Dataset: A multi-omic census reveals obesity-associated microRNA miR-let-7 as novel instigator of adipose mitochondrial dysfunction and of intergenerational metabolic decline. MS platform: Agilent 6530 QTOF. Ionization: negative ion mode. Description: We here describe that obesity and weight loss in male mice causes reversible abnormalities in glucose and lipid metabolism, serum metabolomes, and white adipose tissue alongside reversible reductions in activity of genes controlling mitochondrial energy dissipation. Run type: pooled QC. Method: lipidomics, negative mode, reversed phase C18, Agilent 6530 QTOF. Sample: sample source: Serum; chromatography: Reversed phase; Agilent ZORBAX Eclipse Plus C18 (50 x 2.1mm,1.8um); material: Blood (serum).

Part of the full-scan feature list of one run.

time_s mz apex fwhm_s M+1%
321 554.515 1.9e3 9 46
321 732.498 1.2e3 10 60
321 657.544 1.2e3 8 -
321 1030.593 1.1e3 11 58
321 742.563 9.3e2 5 -
321 1650.156 9.1e2 11 86
324 565.445 1.9e3 16 43
324 655.424 1.9e3 10 -
324 1006.595 1.6e3 14 60
324 277.188 1.1e3 10 -
324 769.556 1.1e3 16 -
328 239.095 1.6e3 18 -
328 305.212 1.1e3 12 -
328 283.031 1.1e3 22 -
328 912.591 1.0e3 10 -
328 734.514 9.4e2 10 -
328 815.624 9.2e2 10 -
328 823.534 1.4e3 16 -
328 155.003 1.1e3 24 -
330 265.149 9.9e2 32 -
330 269.091 8.4e2 23 -
332 871.541 1.6e3 6 -
332 976.580 1.6e3 13 70
332 172.030 1.5e3 35 -
332 217.123 9.9e2 10 -
332 802.593 8.7e2 14 -
334 764.736 2.0e3 10 -
334 794.548 1.7e3 14 48
337 841.598 1.6e3 12 -
337 305.216 1.3e3 19 -
338 353.341 1.9e3 14 25
338 850.594 1.6e3 13 56
338 282.252 1.3e3 32 -
338 1064.601 1.2e3 10 51
338 197.049 1.0e3 23 -
338 101.002 1.0e3 27 -
338 225.061 9.2e2 15 -
338 291.008 1.4e3 8 -
338 453.393 1.0e3 16 -
338 116.972 8.2e2 26 -
341 225.007 1.1e3 12 -
342 910.520 1.5e3 4 41
342 469.027 1.2e3 8 -
342 856.604 1.2e3 13 67
342 1090.616 1.1e3 9 -
342 1482.901 1.1e3 6 96
342 61.989 9.4e2 8 -
342 113.989 8.6e2 24 -
343 876.611 1.6e3 8 47
343 269.088 1.1e3 27 -
343 1010.616 9.8e2 5 -
343 798.529 9.4e2 8 51
343 992.521 9.3e2 4 -
343 241.216 8.7e2 8 -
343 780.520 8.2e2 9 -
344 778.592 1.3e3 5 47
344 389.289 1.3e3 27 -
344 224.025 1.2e3 33 -
344 101.005 1.2e3 3 -
344 248.961 1.0e3 36 -
344 650.499 8.6e2 4 45
344 269.247 8.6e2 10 -
344 572.480 8.2e2 5 -
345 277.184 1.3e3 15 -
345 929.615 9.1e2 2 45
345 154.999 1.2e3 17 -
345 283.031 1.1e3 7 -
345 1084.598 9.7e2 7 62
346 582.508 1.1e3 6 -
346 854.612 1.1e3 4 -
346 1633.206 8.4e2 5 37
347 1003.598 1.2e3 7 46
347 186.040 8.5e2 4 -
347 465.306 1.7e3 4 -
347 751.533 1.1e3 4 -
347 172.032 1.1e3 16 -
347 639.564 9.4e2 7 65
348 1002.596 1.9e3 10 -
348 904.627 1.9e3 7 51
348 806.533 1.1e3 10 -
349 234.976 1.8e3 10 -
349 155.002 1.2e3 6 -
350 975.613 1.7e3 10 -
350 833.607 1.3e3 8 -
350 653.466 1.1e3 6 53
350 1656.205 1.4e3 7 -
350 579.394 8.5e2 10 -
350 752.600 1.2e3 7 -
350 236.971 8.6e2 5 -
351 644.528 1.9e3 5 -
351 1680.204 1.2e3 9 -
351 217.122 1.0e3 3 -
351 135.030 9.5e2 10 -
351 812.624 8.7e2 8 -
351 855.585 1.2e3 7 -
351 265.146 1.1e3 7 -
352 791.541 1.2e3 4 41
352 929.626 1.2e3 10 -
352 239.097 1.1e3 5 -
352 753.602 8.2e2 9 -
353 1026.596 1.4e3 9 -
353 292.022 1.0e3 1 -
354 805.614 1.2e3 11 -
354 775.548 1.3e3 5 -
354 449.358 1.2e3 4 -
354 511.349 9.8e2 64 -
354 1027.597 8.4e2 8 -
355 821.585 8.5e2 2 -
355 294.180 9.3e2 54 -
355 1033.616 1.6e3 11 -
355 155.004 1.1e3 2 -
355 752.587 8.6e2 3 -
356 352.212 9.3e2 38 -
356 489.392 1.4e3 8 43
356 171.135 8.9e2 18 -
357 197.048 1.0e3 4 -
357 239.094 2.0e3 16 -
357 1647.984 1.5e3 1 -
357 155.001 1.1e3 4 -
357 248.962 9.7e2 9 -
357 283.035 1.2e3 7 -
357 59.098 1.1e3 154 -
357 983.020 9.3e2 2 -
357 306.027 9.1e2 5 -
358 838.640 1.2e3 7 52
358 918.621 1.4e3 9 72
358 171.134 8.7e2 20 -
358 919.619 8.6e2 8 -
358 772.622 1.7e3 7 -
358 778.618 1.1e3 9 68
358 976.622 1.1e3 12 60
358 1114.615 9.2e2 11 -
358 906.546 9.1e2 10 65
359 449.360 1.7e3 14 -
359 902.607 1.2e3 5 65
359 352.217 9.1e2 7 -
359 369.303 9.0e2 8 36
364 1192.614 8.8e2 6 -
364 826.636 8.3e2 5 -
364 563.443 1.5e3 4 -
364 760.528 1.1e3 14 55
364 642.565 2.0e3 6 52
364 1012.555 1.5e3 8 -
364 582.545 1.1e3 8 -
364 798.640 8.8e2 9 62
366 143.993 1.5e3 6 -
366 277.184 1.3e3 43 -
366 796.586 1.1e3 10 61
366 1028.611 1.1e3 10 -
366 241.217 9.5e2 56 -
366 253.031 9.5e2 17 -
366 854.617 9.2e2 9 59
366 225.007 8.6e2 10 -
367 1116.629 1.1e3 10 -
367 940.628 9.1e2 9 65
367 309.175 8.5e2 10 -
367 465.308 1.8e3 91 -
367 816.570 1.1e3 5 -
367 335.034 9.9e2 15 -
367 610.541 9.2e2 6 41
368 375.179 1.4e3 34 -
368 565.445 9.9e2 11 -
368 381.370 8.4e2 6 -
369 155.000 1.0e3 9 -
369 225.059 9.6e2 9 -
369 165.039 9.2e2 7 -
370 256.236 1.5e3 86 -
370 702.544 1.4e3 7 47
370 305.215 1.3e3 19 -
370 925.655 1.3e3 14 -
370 595.540 9.7e2 10 -
370 283.032 9.3e2 9 -
372 906.626 1.2e3 9 51
372 793.560 9.4e2 6 -
372 1034.334 8.5e2 10 -
373 822.581 1.2e3 10 43
373 282.251 1.1e3 23 -
373 1086.610 8.5e2 9 76
373 882.623 2.0e3 11 68
373 969.610 1.8e3 6 58
373 751.546 1.4e3 13 -
373 772.583 1.2e3 10 -
373 1004.613 1.2e3 10 60
373 773.586 1.1e3 6 -
373 1086.619 9.0e2 12 72
373 951.674 1.8e3 9 -
373 1092.630 1.5e3 11 -
373 952.650 1.3e3 9 -
373 269.090 1.2e3 26 -
373 769.561 1.1e3 8 -
377 306.027 1.7e3 102 -
377 382.377 1.0e3 4 -
377 879.628 1.0e3 7 73
377 832.655 1.3e3 3 -
377 291.196 1.1e3 6 -
377 830.625 1.1e3 10 -
377 223.141 9.8e2 4 -
377 305.218 1.2e3 5 -
378 792.598 1.2e3 3 -
378 382.375 1.0e3 6 -
